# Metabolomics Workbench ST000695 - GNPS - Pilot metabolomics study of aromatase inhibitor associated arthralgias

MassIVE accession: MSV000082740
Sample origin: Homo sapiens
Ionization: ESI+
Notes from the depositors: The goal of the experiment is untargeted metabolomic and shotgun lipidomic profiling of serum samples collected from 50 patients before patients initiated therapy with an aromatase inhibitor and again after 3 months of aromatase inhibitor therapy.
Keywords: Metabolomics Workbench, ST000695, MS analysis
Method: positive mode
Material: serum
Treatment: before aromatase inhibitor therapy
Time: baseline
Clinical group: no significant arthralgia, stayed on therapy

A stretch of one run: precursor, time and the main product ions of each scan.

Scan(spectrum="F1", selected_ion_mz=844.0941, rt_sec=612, peaks={184.0746: 16, 211.2056: 3, 233.1923: 6, 261.2247: 5, 287.2366: 5, 313.2838: 14, 521.4556: 14, 523.4644: 100, 545.4542: 39, 547.4696: 27, 549.4620: 4, 549.4745: 26, 570.4410: 5, 571.4789: 17, 571.5016: 8, 573.4985: 47, 575.5084: 10, 577.5154: 78, 599.4990: 39, 827.6768: 6, 827.7007: 12})

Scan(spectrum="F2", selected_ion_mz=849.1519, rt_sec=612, peaks={263.2372: 3, 547.4677: 14, 548.4740: 39, 549.4803: 68, 550.4891: 89, 551.4922: 91, 573.4849: 18, 574.4889: 66, 575.4937: 100, 576.5042: 66, 577.5072: 79, 601.5142: 9, 602.5204: 29, 603.5235: 44, 813.7200: 3, 831.7283: 23})

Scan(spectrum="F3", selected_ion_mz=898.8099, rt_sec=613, peaks={203.1796: 5, 204.1830: 3, 269.2254: 5, 270.2299: 4, 287.2366: 7, 288.2398: 7, 313.2730: 6, 314.2776: 6, 337.2727: 4, 338.2785: 4, 339.2868: 4, 550.4871: 7, 551.4905: 6, 575.4990: 33, 576.5040: 99, 577.5080: 100, 578.5181: 17, 579.5215: 17, 597.4837: 3, 598.4876: 9, 599.4976: 37, 600.5035: 24, 601.5125: 61, 602.5204: 5, 603.5226: 7, 623.4989: 7, 624.5032: 28, 625.5067: 35, 626.5204: 5, 627.5242: 9, 863.7348: 6, 881.7437: 69, 895.8857: 4})

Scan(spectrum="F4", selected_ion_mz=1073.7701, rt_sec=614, peaks={116.9684: 3, 195.0369: 100, 878.7155: 10, 879.7297: 44, 1073.7626: 99})

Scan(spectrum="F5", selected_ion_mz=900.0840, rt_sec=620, peaks={261.2205: 3, 263.2361: 3, 339.2884: 5, 340.2911: 3, 549.4845: 5, 550.4885: 7, 575.5003: 18, 576.5043: 33, 577.5157: 7, 578.5190: 13, 597.4830: 3, 598.4872: 7, 599.5001: 52, 600.5031: 89, 601.5154: 62, 602.5177: 100, 603.5322: 22, 604.5347: 44, 625.5151: 17, 626.5190: 42, 627.5298: 4, 628.5339: 9, 864.7467: 12, 882.7564: 83, 896.8918: 6})

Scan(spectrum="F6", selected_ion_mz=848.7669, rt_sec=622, peaks={237.2211: 4, 239.2366: 3, 265.2519: 6, 549.4817: 93, 551.5020: 20, 575.4974: 100, 577.5122: 72, 603.5290: 50, 831.7370: 16, 846.0368: 6, 848.7598: 46})

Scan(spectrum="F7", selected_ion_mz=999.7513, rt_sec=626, peaks={100.1140: 3, 116.9666: 3, 143.1181: 5, 195.0358: 100, 575.4953: 8, 577.5178: 5, 601.5218: 8, 601.5417: 4, 651.5276: 5, 652.5322: 9, 654.5624: 4, 879.7041: 4, 939.7358: 14, 939.7896: 3, 957.7820: 4, 982.6582: 3, 982.6859: 11, 982.7711: 5, 999.7493: 84})

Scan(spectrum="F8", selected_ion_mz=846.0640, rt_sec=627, peaks={184.0713: 15, 239.2394: 3, 252.2617: 16, 537.4829: 53, 544.5461: 14, 546.5269: 18, 546.5552: 90, 546.5831: 32, 548.4822: 5, 548.5714: 5, 548.5912: 28, 549.4990: 28, 551.4970: 63, 565.5289: 14, 572.5661: 14, 573.4872: 47, 574.5967: 47, 599.5031: 37, 828.7946: 100})

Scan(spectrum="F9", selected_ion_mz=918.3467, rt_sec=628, peaks={612.8839: 22, 613.8879: 100, 614.8961: 21, 918.3450: 71})

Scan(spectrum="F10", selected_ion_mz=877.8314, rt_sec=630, peaks={575.4995: 11, 576.5032: 48, 577.5084: 93, 578.5142: 100, 579.5228: 74, 580.5249: 57, 601.5161: 8, 602.5194: 44, 603.5226: 86, 604.5263: 80, 605.5368: 9, 606.5414: 8, 842.7543: 4, 860.7631: 25})

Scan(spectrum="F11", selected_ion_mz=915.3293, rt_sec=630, peaks={609.8644: 3, 610.8701: 43, 611.8771: 46, 612.8832: 27, 613.8878: 11, 915.3280: 100})

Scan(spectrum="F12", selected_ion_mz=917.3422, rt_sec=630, peaks={611.8766: 11, 612.8829: 97, 613.8903: 63, 614.8938: 6, 917.3402: 100})

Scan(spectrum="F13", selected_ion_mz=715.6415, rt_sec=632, peaks={369.3511: 84, 370.3549: 100})

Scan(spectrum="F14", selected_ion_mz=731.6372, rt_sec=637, peaks={59.0626: 47, 184.0723: 17, 184.0820: 2, 195.0311: 4, 729.2567: 9, 731.6372: 100})

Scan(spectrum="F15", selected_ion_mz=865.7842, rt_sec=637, peaks={59.0627: 2, 550.4984: 1, 563.4883: 1, 564.4955: 2, 565.5119: 7, 566.5162: 14, 567.5460: 1, 577.5157: 7, 578.5193: 9, 579.5249: 2, 580.5184: 1, 582.5383: 1, 583.5247: 1, 590.5157: 1, 591.5310: 9, 592.5370: 13, 606.5416: 1, 609.5414: 1, 855.7382: 4, 865.7905: 100})

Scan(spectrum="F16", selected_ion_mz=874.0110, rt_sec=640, peaks={252.2700: 4, 552.5040: 8, 573.4868: 6, 574.4843: 26, 574.5922: 31, 575.5021: 45, 576.4998: 100, 576.6096: 17, 577.5126: 19, 578.5168: 14, 592.5917: 6, 594.6187: 4, 599.5012: 34, 600.5012: 78, 600.6022: 5, 601.4987: 5, 601.5176: 16, 602.5102: 16, 602.5266: 9, 628.5302: 3, 856.7549: 51, 856.8510: 22, 856.8839: 6})

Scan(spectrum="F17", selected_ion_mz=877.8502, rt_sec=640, peaks={265.2524: 6, 575.5008: 19, 576.5038: 32, 577.5138: 80, 578.5174: 100, 579.5309: 17, 580.5333: 27, 603.5300: 65, 604.5334: 91, 605.5499: 4, 606.5475: 8, 860.7739: 16, 874.9806: 6})

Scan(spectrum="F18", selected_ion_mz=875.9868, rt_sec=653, peaks={263.2374: 3, 574.5985: 4, 575.5030: 45, 576.5040: 100, 577.5159: 44, 578.5184: 78, 601.5153: 43, 602.5191: 96, 602.6215: 4, 603.5278: 5, 604.5334: 14, 840.7390: 3, 858.7564: 24, 858.8442: 4, 858.8723: 4})

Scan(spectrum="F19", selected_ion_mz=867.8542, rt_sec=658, peaks={579.5316: 75, 580.5347: 100})

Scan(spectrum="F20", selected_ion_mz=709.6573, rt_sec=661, peaks={59.0628: 35, 89.0577: 2, 195.0329: 2, 369.3483: 3, 410.3900: 2, 656.4224: 4, 691.4399: 2, 691.6793: 1, 692.4293: 2, 709.6613: 100})

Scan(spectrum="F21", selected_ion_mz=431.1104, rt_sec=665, peaks={116.9679: 13, 195.0358: 63, 237.0828: 100, 431.1121: 8})

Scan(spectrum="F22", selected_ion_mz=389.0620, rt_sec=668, peaks={116.9683: 22, 134.9781: 3, 195.0361: 100, 371.0529: 20, 389.0636: 8})

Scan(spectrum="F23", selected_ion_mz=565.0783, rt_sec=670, peaks={195.0369: 20, 268.9498: 3, 310.9930: 4, 329.0079: 14, 353.0455: 4, 371.0535: 100, 565.0806: 9})

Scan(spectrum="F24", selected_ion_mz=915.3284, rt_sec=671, peaks={575.4929: 1, 609.8710: 1, 610.8724: 26, 611.8748: 29, 612.8821: 16, 613.8853: 6, 614.8848: 1, 912.4124: 1, 915.3282: 100})

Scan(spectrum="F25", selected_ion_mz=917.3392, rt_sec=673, peaks={611.8760: 5, 612.8835: 59, 613.8892: 31, 614.8948: 3, 917.3422: 100})

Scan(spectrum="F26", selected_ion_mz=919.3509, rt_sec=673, peaks={612.8829: 3, 613.8875: 28, 614.8912: 52, 615.8916: 2, 919.3501: 100})

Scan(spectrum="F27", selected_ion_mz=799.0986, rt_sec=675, peaks={217.0180: 54, 411.0464: 100, 523.4753: 4, 524.4694: 6, 524.4916: 3, 525.4769: 13, 552.5114: 4, 587.0665: 5, 605.0746: 24, 799.1020: 18})

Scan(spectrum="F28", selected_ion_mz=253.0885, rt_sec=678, peaks={59.0628: 39, 116.9682: 60, 134.9786: 5, 195.0357: 100, 253.0890: 14})

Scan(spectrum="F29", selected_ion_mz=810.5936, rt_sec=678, peaks={184.0724: 13, 523.4742: 2, 537.4845: 10, 551.4992: 5, 565.4952: 1, 565.5274: 1, 725.5610: 1, 751.5110: 1, 751.5344: 2, 810.5971: 100})

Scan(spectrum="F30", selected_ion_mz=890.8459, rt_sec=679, peaks={59.0656: 5, 563.5346: 4, 575.5023: 7, 577.5038: 6, 577.5259: 7, 589.5211: 4, 589.5562: 14, 591.5181: 3, 591.5660: 100, 593.5833: 44, 603.5339: 22, 605.5482: 11, 617.5696: 16, 617.5908: 21, 619.5979: 6, 645.5912: 5, 645.6306: 6, 873.8024: 11, 887.9464: 7})

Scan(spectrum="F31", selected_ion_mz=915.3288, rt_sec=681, peaks={609.8631: 2, 610.8699: 32, 611.8769: 32, 612.8815: 18, 613.8858: 7, 614.8934: 2, 915.3282: 100})

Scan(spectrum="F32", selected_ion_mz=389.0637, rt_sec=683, peaks={116.9680: 25, 134.9779: 4, 195.0360: 100, 371.0553: 17, 389.0650: 7})

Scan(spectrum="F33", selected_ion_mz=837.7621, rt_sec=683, peaks={59.0620: 5, 184.0720: 4, 536.4701: 1, 537.4685: 2, 537.5033: 2, 538.4843: 6, 538.5176: 1, 549.4806: 2, 550.4740: 1, 550.4999: 1, 551.5005: 1, 552.5117: 3, 563.5052: 7, 564.5050: 10, 564.9432: 1, 565.5189: 1, 566.5269: 3, 577.5211: 2, 578.5206: 4, 578.5439: 1, 592.5427: 1, 654.6011: 2, 654.6232: 1, 777.5632: 1, 778.5884: 1, 778.6119: 5, 820.7134: 1, 820.7619: 1, 820.8338: 2, 837.7637: 100})

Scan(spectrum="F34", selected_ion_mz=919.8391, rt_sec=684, peaks={59.0623: 4, 369.3456: 3, 370.3505: 1, 613.8885: 24, 614.8941: 46, 615.8901: 3, 646.5950: 2, 837.6763: 1, 871.7487: 1, 871.7782: 3, 919.8361: 100})

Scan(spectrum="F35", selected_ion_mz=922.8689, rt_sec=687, peaks={369.3581: 1, 509.4600: 2, 523.4660: 4, 537.4874: 6, 551.5018: 10, 565.5246: 3, 577.5077: 3, 579.5319: 2, 601.5381: 1, 607.5596: 2, 621.5657: 4, 621.5975: 2, 623.5079: 2, 635.5892: 6, 649.5017: 1, 649.6107: 30, 651.6127: 1, 663.6212: 6, 663.6468: 2, 677.6328: 5, 905.7165: 1, 922.8711: 100})

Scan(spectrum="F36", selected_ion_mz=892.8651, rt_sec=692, peaks={59.0624: 12, 521.4672: 3, 549.4855: 5, 563.5226: 3, 577.5133: 18, 591.5269: 6, 591.5635: 31, 593.5822: 83, 605.5491: 14, 619.6002: 100, 621.6079: 12, 635.6075: 4, 647.6248: 20, 810.6096: 5, 827.6465: 3, 834.6018: 7, 845.6631: 8, 857.7090: 9, 875.8373: 19})

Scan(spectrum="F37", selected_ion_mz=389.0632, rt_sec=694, peaks={116.9683: 25, 134.9781: 4, 195.0359: 100, 371.0521: 20, 389.0633: 6})

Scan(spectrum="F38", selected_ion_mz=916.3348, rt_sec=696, peaks={610.8654: 3, 611.8767: 38, 612.8822: 34, 613.8888: 12, 614.8878: 2, 916.3352: 100})

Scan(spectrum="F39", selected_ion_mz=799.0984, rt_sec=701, peaks={217.0174: 52, 411.0463: 100, 523.4678: 6, 524.4815: 7, 525.4828: 11, 553.5248: 4, 587.0693: 4, 605.0767: 28, 799.1060: 9})

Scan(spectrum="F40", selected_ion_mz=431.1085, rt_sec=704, peaks={116.9682: 13, 134.9784: 3, 195.0357: 62, 237.0827: 100, 431.1093: 10})
